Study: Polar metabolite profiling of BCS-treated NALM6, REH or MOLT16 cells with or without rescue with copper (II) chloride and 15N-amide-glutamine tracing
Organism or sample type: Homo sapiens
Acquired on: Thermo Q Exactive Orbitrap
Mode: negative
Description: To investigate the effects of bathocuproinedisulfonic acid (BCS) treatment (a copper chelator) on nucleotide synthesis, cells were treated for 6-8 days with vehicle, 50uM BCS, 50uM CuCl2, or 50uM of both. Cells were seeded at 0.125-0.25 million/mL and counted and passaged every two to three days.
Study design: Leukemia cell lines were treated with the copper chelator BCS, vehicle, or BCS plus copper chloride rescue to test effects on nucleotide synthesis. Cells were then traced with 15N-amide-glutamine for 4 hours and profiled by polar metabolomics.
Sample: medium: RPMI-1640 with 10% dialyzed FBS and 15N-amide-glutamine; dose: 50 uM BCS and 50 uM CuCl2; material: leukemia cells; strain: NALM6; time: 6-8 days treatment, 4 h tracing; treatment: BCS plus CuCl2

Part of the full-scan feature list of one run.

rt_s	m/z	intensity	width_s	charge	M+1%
583	247.046	5.2e5	6	-	-
583	272.089	5.1e5	6	-	-
583	201.022	4.8e5	15	-	-
583	717.191	4.8e5	6	-	-
583	893.222	4.7e5	13	-	-
583	550.119	4.2e5	6	1	14
583	461.075	3.9e5	5	1	20
583	175.039	3.7e5	18	-	-
583	143.109	3.6e5	26	-	-
583	287.041	3.3e5	3	-	-
583	160.027	3.0e5	21	-	-
583	580.066	2.8e5	3	-	-
583	242.177	2.5e5	9	-	-
583	262.018	2.4e5	6	-	-
583	129.034	2.3e5	13	-	-
583	405.068	2.3e5	4	-	-
583	122.026	2.2e5	22	-	-
583	316.036	2.0e5	4	-	-
583	319.048	1.9e5	4	-	-
583	381.982	1.9e5	5	1	6
583	213.079	1.8e5	13	-	-
583	391.089	1.8e5	6	-	-
583	280.036	1.7e5	9	-	-
583	353.009	1.7e5	8	-	-
583	129.057	1.7e5	15	-	-
583	372.039	1.5e5	4	-	-
583	245.040	1.5e5	24	-	-
583	302.052	1.4e5	4	-	-
583	387.067	1.4e5	4	-	-
583	351.094	1.4e5	12	-	-
583	293.052	1.3e5	6	-	-
583	568.130	1.3e5	6	-	-
583	488.073	1.3e5	4	-	-
583	360.026	1.3e5	4	-	-
583	346.047	1.3e5	4	-	-
583	229.959	1.3e5	14	-	-
583	449.075	1.2e5	4	-	-
583	295.067	1.2e5	4	-	-
584	343.092	1.3e5	9	-	-
585	155.000	1.2e6	23	-	-
585	168.044	1.1e6	13	-	-
585	152.037	3.9e5	22	-	-
585	152.013	3.8e5	13	-	-
585	185.113	2.0e5	15	-	-
585	142.016	1.9e5	18	-	-
585	175.005	1.6e5	6	-	-
585	228.065	1.5e5	5	-	-
585	137.026	1.4e5	13	-	-
585	153.021	1.4e5	18	-	-
585	141.021	1.3e5	12	-	-
585	259.046	1.3e5	4	-	-
585	233.155	1.2e5	14	-	-
586	121.031	4.6e5	21	-	-
586	219.176	2.0e5	16	-	-
586	172.027	2.0e5	21	-	-
586	134.049	2.0e5	10	-	-
586	116.037	1.8e5	22	-	-
586	380.065	1.6e5	4	-	-
586	216.033	1.5e5	6	-	-
586	185.970	1.5e5	6	-	-
586	199.992	1.3e5	28	-	-
586	151.995	1.2e5	9	-	-
586	324.066	1.2e5	18	1	9
587	300.049	1.7e5	8	-	-
588	175.089	7.2e5	7	-	-
588	128.999	1.2e5	10	-	-
589	137.042	1.0e6	10	-	-
589	349.042	9.6e5	3	-	-
589	76.970	6.5e5	7	-	-
589	110.026	5.5e5	25	-	-
589	337.042	5.3e5	6	-	-
589	78.959	4.9e5	7	-	-
589	106.997	4.9e5	12	-	-
589	95.980	4.4e5	7	-	-
589	98.967	4.0e5	10	-	-
589	91.022	3.0e5	12	-	-
589	131.000	2.9e5	9	-	-
589	96.978	2.8e5	7	-	-
589	118.053	2.4e5	9	-	-
589	81.046	2.4e5	12	-	-
589	115.078	1.8e5	10	-	-
589	265.021	1.8e5	4	-	-
589	394.063	1.8e5	6	-	-
589	355.052	1.6e5	4	-	-
589	118.016	1.5e5	7	-	-
589	178.993	1.5e5	10	-	-
589	133.029	1.4e5	9	-	-
589	309.047	1.4e5	3	-	-
589	84.009	1.4e5	7	-	-
589	330.045	1.2e5	6	-	-
591	112.990	2.0e6	6	-	-
591	163.026	1.3e6	19	-	-
591	169.993	1.1e6	37	-	-
591	152.990	8.1e5	6	-	-
591	251.024	6.9e5	4	-	-
591	100.041	6.2e5	7	-	-
591	138.987	5.5e5	6	-	-
591	220.148	4.4e5	4	-	-
591	98.025	4.0e5	25	-	-
591	88.041	4.0e5	7	-	-
591	114.021	3.4e5	12	-	-
591	144.032	3.2e5	9	-	-
591	165.021	2.9e5	19	-	-
591	570.998	2.9e5	4	1	19
591	86.025	2.7e5	21	-	-
591	102.020	2.7e5	7	-	-
591	207.016	2.7e5	7	-	-
591	206.031	2.6e5	6	-	-
591	122.993	2.3e5	13	-	-
591	185.988	2.1e5	19	-	-
591	162.042	2.0e5	9	-	-
591	110.993	1.9e5	7	-	-
591	73.030	1.8e5	12	-	-
591	197.008	1.7e5	10	-	-
591	82.030	1.6e5	18	-	-
591	175.011	1.4e5	6	-	-
591	229.987	1.4e5	4	-	-
591	106.042	1.3e5	12	-	-
591	99.020	1.3e5	9	-	-
591	175.007	1.3e5	6	-	-
591	112.014	1.3e5	12	-	-
591	119.000	1.3e5	9	-	-
592	506.059	2.1e6	3	1	16
592	391.033	1.5e6	3	1	11
592	306.986	1.4e6	4	1	11
592	374.042	1.4e6	3	-	-
592	124.000	1.3e6	13	-	-
592	393.049	9.6e5	5	1	15
592	199.983	9.6e5	38	-	-
592	396.961	8.7e5	5	-	-
592	409.044	6.6e5	3	-	-
592	278.999	5.3e5	3	-	-
592	144.008	4.6e5	4	-	-
592	339.960	4.2e5	3	-	-
592	347.042	4.1e5	3	-	-
592	175.085	4.1e5	4	-	-
592	390.037	3.9e5	3	-	-
592	361.022	3.9e5	3	-	-
592	335.043	3.7e5	5	-	-
592	363.038	3.6e5	4	-	-
592	274.057	3.0e5	3	-	-
592	146.024	2.7e5	4	-	-
592	181.993	2.5e5	7	-	-
592	172.959	2.5e5	7	-	-
592	253.003	2.4e5	5	-	-
592	382.966	2.1e5	3	-	-
592	295.886	2.1e5	5	-	-
592	93.035	2.0e5	10	-	-
592	365.054	1.9e5	4	-	-
592	238.979	1.9e5	3	-	-
592	335.063	1.9e5	3	-	-
592	278.002	1.8e5	3	-	-
592	408.047	1.7e5	3	-	-
592	458.903	1.7e5	3	-	-
592	402.049	1.5e5	5	-	-
592	297.883	1.5e5	3	-	-
592	345.028	1.5e5	4	-	-
592	294.994	1.4e5	3	-	-
592	409.008	1.3e5	3	-	-
592	362.042	1.3e5	3	-	-
592	321.066	1.3e5	4	-	-
592	306.066	1.3e5	4	-	-
592	362.054	1.2e5	5	-	-
593	686.122	2.5e5	7	1	23
593	525.038	1.7e5	3	-	-
594	473.081	8.6e5	3	1	18
594	236.037	8.5e5	6	2	26
594	489.076	6.5e5	3	1	12
594	103.004	5.3e5	12	-	-
594	244.035	2.8e5	3	-	-
594	306.077	1.9e5	3	-	-
594	150.019	1.5e5	6	-	-
594	138.003	1.4e5	7	-	-
594	237.539	1.4e5	5	-	-
598	570.998	3.3e5	4	1	38
598	373.040	2.8e5	4	-	-
598	277.057	2.2e6	3	1	11
598	374.042	1.9e6	3	-	-
598	393.049	1.8e6	3	1	14
598	331.072	1.8e6	3	-	-
598	307.065	1.6e6	3	-	-
598	124.000	1.5e6	9	-	-
598	155.994	1.1e6	9	-	-
598	335.043	1.1e6	3	1	7
598	305.052	9.1e5	3	-	-
598	275.041	8.9e5	3	1	13
598	364.991	8.6e5	3	-	-
598	363.038	8.4e5	3	-	-
598	320.063	8.4e5	3	-	-
598	323.063	8.0e5	3	1	14
598	339.960	5.4e5	3	-	-
598	392.052	5.3e5	3	-	-
598	294.994	5.1e5	3	-	-
598	381.049	5.0e5	3	1	17
598	349.042	4.9e5	3	-	-
598	347.040	4.9e5	3	-	-
598	525.037	4.4e5	3	-	-
598	319.031	4.4e5	3	-	-
598	409.099	4.2e5	3	-	-
598	365.054	3.8e5	3	-	-
598	686.122	3.7e5	3	-	-
598	407.028	3.7e5	3	-	-
598	319.048	3.6e5	3	-	-
598	126.021	3.3e5	32	-	-
598	334.077	3.1e5	3	-	-
598	321.047	3.0e5	3	-	-
598	379.033	2.9e5	3	-	-
598	477.070	2.9e5	3	-	-
598	309.019	2.9e5	3	-	-
598	278.999	2.8e5	3	-	-
598	213.003	2.7e5	10	-	-
598	358.047	2.7e5	4	-	-
598	361.023	2.6e5	4	-	-
598	364.070	2.6e5	3	-	-
598	334.047	2.5e5	3	-	-
598	72.993	2.5e5	28	-	-
598	293.176	2.5e5	3	-	-
598	362.042	2.4e5	3	-	-
598	390.049	2.4e5	3	-	-
598	349.059	2.4e5	3	-	-
598	122.993	2.3e5	15	-	-
598	116.009	2.3e5	9	-	-
598	426.938	2.3e5	4	-	-
598	253.003	2.2e5	3	-	-
598	351.038	2.2e5	3	-	-
598	332.063	2.2e5	3	-	-
598	381.981	2.2e5	3	-	-
598	412.065	2.2e5	4	-	-
598	389.035	2.2e5	3	-	-
598	550.119	2.2e5	4	-	-
598	461.075	2.2e5	3	-	-
598	302.052	2.1e5	3	-	-
598	458.903	2.1e5	3	-	-
598	242.177	2.1e5	3	-	-
598	345.028	2.1e5	3	-	-
598	382.966	2.0e5	3	-	-
598	263.041	1.9e5	3	-	-
598	229.977	1.9e5	3	-	-
598	295.885	1.9e5	3	-	-
598	260.993	1.9e5	4	-	-
598	406.010	1.9e5	4	-	-
598	333.028	1.9e5	3	-	-
598	409.008	1.9e5	3	-	-
598	406.044	1.8e5	3	-	-
598	675.069	1.7e5	4	-	-
598	388.034	1.7e5	4	-	-
598	418.044	1.6e5	3	-	-
598	293.052	1.6e5	3	-	-
598	563.986	1.6e5	3	-	-
598	380.065	1.6e5	5	-	-
598	352.997	1.5e5	3	-	-
598	346.047	1.5e5	4	-	-
598	289.021	1.5e5	13	-	-
598	247.047	1.5e5	3	-	-
598	274.001	1.4e5	3	-	-
598	362.054	1.4e5	4	-	-
598	359.062	1.4e5	3	-	-
598	232.047	1.3e5	3	-	-
598	383.064	1.3e5	3	-	-
598	471.027	1.3e5	3	-	-
598	380.053	1.3e5	3	-	-
598	397.043	1.3e5	3	-	-
598	297.883	1.2e5	3	-	-
598	453.016	1.2e5	4	-	-
598	459.066	1.2e5	4	-	-
598	373.058	1.2e5	4	-	-
598	327.034	1.2e5	3	-	-
598	229.036	1.2e5	3	-	-
601	174.965	3.7e5	10	-	-
601	229.987	3.4e5	4	-	-
601	259.978	3.2e5	4	-	-
601	373.039	1.8e5	7	-	-
601	124.009	1.7e5	10	-	-
601	171.140	1.2e5	12	-	-
603	218.031	2.4e6	6	-	-
603	128.001	1.1e6	6	-	-
603	274.057	4.3e5	9	-	-
603	294.994	2.1e5	6	-	-
603	238.979	1.8e5	4	-	-
603	174.042	1.7e5	9	-	-
603	267.073	1.4e5	9	-	-
603	250.987	1.2e5	4	-	-
603	249.062	1.2e5	10	-	-
603	185.113	1.2e5	9	-	-
605	428.017	7.0e5	6	1	9
605	426.023	6.9e5	6	-	-
605	395.028	2.5e5	4	-	-
605	377.018	2.5e5	4	1	6
605	382.080	2.1e5	4	-	-
605	339.049	1.9e5	5	-	-
605	382.966	1.8e5	4	-	-
605	335.062	1.4e5	3	-	-
605	436.055	1.4e5	4	-	-
605	397.043	1.3e5	5	-	-
605	306.986	1.8e6	3	-	-
605	381.049	9.8e5	3	-	-
605	229.987	3.4e5	3	-	-
605	380.052	2.6e5	3	-	-
605	353.054	2.5e5	3	-	-
605	314.042	2.4e5	9	-	-
605	550.119	2.3e5	3	-	-
605	426.070	2.2e5	3	-	-
605	408.059	2.0e5	4	1	42
605	276.987	1.9e5	3	-	-
605	274.001	1.9e5	6	-	-
605	383.064	1.8e5	4	1	23
605	394.052	1.8e5	3	1	20
605	327.034	1.2e5	3	-	-
607	217.017	3.1e5	7	-	-
608	71.014	1.9e6	4	-	-
608	105.020	1.9e6	3	-	-
608	80.965	1.5e6	4	-	-
608	119.037	1.3e6	6	-	-
608	218.031	1.3e6	4	-	-
608	96.970	1.2e6	4	-	-
608	163.026	9.6e5	6	-	-
608	131.000	8.5e5	6	-	-
608	207.015	8.2e5	4	-	-
608	88.988	6.9e5	3	-	-
608	161.010	6.3e5	6	-	-
608	100.041	6.1e5	4	-	-
608	337.042	5.3e5	3	-	-
608	73.030	4.1e5	6	-	-
608	244.059	4.0e5	3	-	-
608	130.016	3.7e5	6	-	-
608	98.025	3.7e5	4	-	-
608	103.004	3.6e5	4	-	-
608	72.993	2.8e5	4	-	-
608	133.016	2.6e5	6	-	-
608	144.032	2.5e5	4	-	-
608	165.061	2.5e5	6	-	-
608	339.058	2.4e5	6	-	-
608	355.052	2.1e5	3	-	-
608	83.025	1.8e5	4	-	-
608	78.959	1.8e5	6	-	-
608	118.024	1.7e5	4	-	-
608	382.052	1.2e5	3	-	-
611	174.018	9.3e5	4	-	-
613	303.032	8.8e5	3	2	48
613	302.534	6.6e5	3	-	-
613	602.135	1.6e5	3	1	13
613	442.054	1.4e5	6	1	14
616	617.031	6.0e5	7	1	22
616	635.042	3.6e5	6	1	56
616	520.992	3.3e5	7	-	-
616	420.072	2.4e6	3	-	-
616	423.040	1.3e6	3	1	18
616	441.050	1.1e6	3	-	-
616	361.018	1.1e6	4	1	11
616	381.049	1.0e6	3	-	-
616	443.014	8.9e5	4	-	-
616	405.029	6.0e5	3	-	-
616	379.029	5.4e5	4	1	9
616	341.073	5.1e5	6	1	32
616	365.054	4.6e5	3	1	8
616	363.039	4.6e5	3	-	-
616	361.039	4.4e5	4	-	-
616	281.028	4.1e5	4	-	-
616	343.029	3.7e5	5	1	21
616	584.125	3.6e5	3	-	-
616	461.025	3.2e5	3	-	-
616	380.052	2.8e5	6	-	-
616	251.018	2.6e5	3	-	-
616	391.969	2.3e5	4	-	-
616	653.053	2.2e5	6	-	-
616	299.039	2.0e5	4	-	-
616	619.082	2.0e5	3	-	-
616	539.002	2.0e5	4	-	-
616	219.176	1.9e5	4	-	-
616	265.057	1.9e5	6	-	-
616	258.039	1.7e5	6	-	-
616	233.155	1.5e5	3	-	-
616	425.016	1.4e5	4	-	-
616	566.114	1.4e5	16	-	-
616	614.138	1.4e5	9	-	-
616	435.958	1.3e5	4	-	-
616	397.965	1.3e5	4	-	-
616	235.028	1.3e5	4	-	-
616	453.089	1.2e5	3	-	-
617	71.014	1.1e6	7	-	-
617	124.000	4.7e5	6	-	-
617	253.050	2.8e5	6	-	-
617	191.090	2.7e5	6	-	-
617	168.992	2.6e5	6	-	-
619	89.025	2.3e6	10	-	-
619	384.051	2.0e6	7	-	-
619	105.020	1.9e6	4	-	-
619	131.000	1.9e6	10	-	-
619	88.012	1.5e6	4	-	-
619	155.000	1.2e6	18	-	-
619	191.012	1.1e6	4	-	-
619	96.970	8.7e5	7	-	-
619	421.073	7.8e5	4	-	-
619	161.010	7.2e5	10	-	-
619	190.037	6.9e5	10	-	-
619	190.950	6.3e5	6	-	-
619	88.988	5.2e5	4	-	-
619	193.036	4.6e5	13	-	-
619	88.004	4.6e5	7	-	-
619	91.022	4.1e5	7	-	-
